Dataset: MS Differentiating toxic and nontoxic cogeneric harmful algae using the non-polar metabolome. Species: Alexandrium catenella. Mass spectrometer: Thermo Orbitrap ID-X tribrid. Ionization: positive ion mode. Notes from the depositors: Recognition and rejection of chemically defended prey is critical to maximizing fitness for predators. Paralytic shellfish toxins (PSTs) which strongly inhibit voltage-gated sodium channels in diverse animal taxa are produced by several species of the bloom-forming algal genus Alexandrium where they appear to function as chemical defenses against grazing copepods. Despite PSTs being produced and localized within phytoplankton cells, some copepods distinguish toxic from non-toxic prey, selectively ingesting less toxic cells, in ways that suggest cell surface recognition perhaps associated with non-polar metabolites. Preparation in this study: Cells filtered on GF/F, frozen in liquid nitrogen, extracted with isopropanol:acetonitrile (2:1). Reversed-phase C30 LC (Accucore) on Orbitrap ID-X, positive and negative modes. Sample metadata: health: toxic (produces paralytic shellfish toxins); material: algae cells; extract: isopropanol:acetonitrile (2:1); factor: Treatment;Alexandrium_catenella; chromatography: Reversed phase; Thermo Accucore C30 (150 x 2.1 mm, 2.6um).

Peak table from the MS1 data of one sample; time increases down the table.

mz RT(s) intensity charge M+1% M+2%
956.864 564 9.2e5 1 72 25
1105.935 564 7.3e5 1 84 -
750.559 564 7.3e5 1 51 16
1050.955 564 5.8e5 - - -
1171.058 564 5.0e5 1 104 42
1185.073 564 4.3e5 1 77 -
1133.042 564 4.2e5 - - -
1235.089 564 1.1e6 1 84 35
1011.835 564 6.4e5 1 68 27
1180.020 564 4.9e5 1 26 -
1077.962 564 4.4e5 1 38 -
1181.966 565 1.1e6 1 75 34
1129.934 565 9.8e5 1 84 36
1195.057 565 8.7e5 1 78 30
892.833 565 7.0e5 1 47 -
1209.072 565 6.6e5 1 65 27
1261.104 565 4.7e5 1 89 49
1203.026 565 1.9e6 1 89 31
985.820 565 1.4e6 1 76 22
841.762 565 1.2e6 1 52 16
1064.958 565 1.2e6 1 66 28
906.885 565 1.2e6 1 66 22
920.901 565 1.0e6 1 61 22
1247.089 565 6.1e5 1 81 -
916.870 565 4.9e5 1 64 17
935.804 565 4.4e5 1 40 -
1000.927 565 4.1e5 1 78 -
1050.943 566 1.3e6 1 92 33
960.932 566 9.6e5 1 67 23
1058.911 566 9.1e5 1 79 36
974.948 566 6.9e5 1 72 29
895.809 566 4.1e5 1 56 -
864.838 566 9.2e5 1 64 21
880.870 566 8.7e5 1 64 24
1303.058 566 8.3e5 1 83 47
894.885 566 8.2e5 1 66 -
815.747 566 7.2e5 1 46 -
764.575 567 5.0e5 - - -
1081.935 568 1.9e6 1 71 32
1147.058 569 2.0e6 1 84 32
937.820 569 9.6e5 1 73 26
429.373 569 4.0e5 - - -
1050.964 569 2.2e6 1 75 21
1002.943 569 2.1e6 1 64 28
1016.958 569 1.8e6 1 65 24
1161.073 569 1.5e6 1 89 40
982.880 569 1.3e6 - - -
956.864 569 1.2e6 1 68 17
1126.995 569 1.1e6 1 76 -
1795.663 570 2.9e6 1 129 79
1107.950 570 1.1e6 1 87 40
1187.089 570 8.9e5 1 69 37
1821.679 570 7.1e5 1 118 90
948.895 570 6.5e5 1 67 -
173.448 570 4.3e5 - - -
832.812 570 4.0e5 1 64 22
962.911 570 8.4e5 1 88 -
1800.618 570 7.5e5 1 87 53
1154.013 570 5.1e5 1 55 -
938.854 570 4.2e5 1 67 28
1229.042 571 1.4e6 1 73 40
1173.073 571 1.1e6 1 81 41
338.342 571 9.9e5 1 23 -
458.420 571 9.9e5 - - -
806.796 571 9.2e5 1 46 13
607.566 571 4.2e5 1 32 -
1333.250 571 1.2e6 1 100 56
950.911 571 9.8e5 1 77 30
1557.449 571 7.7e5 1 123 71
965.930 571 7.5e5 1 26 -
1983.849 571 4.1e5 1 117 100
668.634 572 2.5e6 1 59 9
1969.835 572 2.2e6 1 149 106
279.159 572 1.5e6 1 17 -
983.883 572 1.0e6 1 31 -
1324.190 572 6.1e5 1 93 70
1155.026 572 5.6e5 1 93 45
1359.266 572 5.0e5 1 102 58
1302.208 572 4.7e5 1 97 56
369.352 573 2.8e6 1 27 5
1129.011 573 2.3e6 1 80 -
371.316 573 2.0e6 1 24 -
1307.235 573 1.7e6 1 85 46
1183.982 573 1.2e6 1 93 40
1957.835 573 7.4e5 1 141 -
1263.120 573 6.2e5 1 94 47
1211.001 573 6.2e5 1 32 55
1209.997 573 5.1e5 - - -
1281.219 573 5.1e5 1 116 37
1275.120 573 4.4e5 1 126 41
1249.104 573 1.1e6 1 73 33
1943.819 573 1.0e6 1 148 -
836.728 573 7.3e5 1 70 -
1931.819 573 4.2e5 1 159 -
1293.219 574 4.1e6 1 103 53
1917.804 574 5.4e5 1 153 -
984.896 574 9.4e5 1 82 21
1267.203 574 9.3e5 1 102 39
1347.266 574 6.3e5 1 79 55
1232.060 574 4.9e5 1 33 -
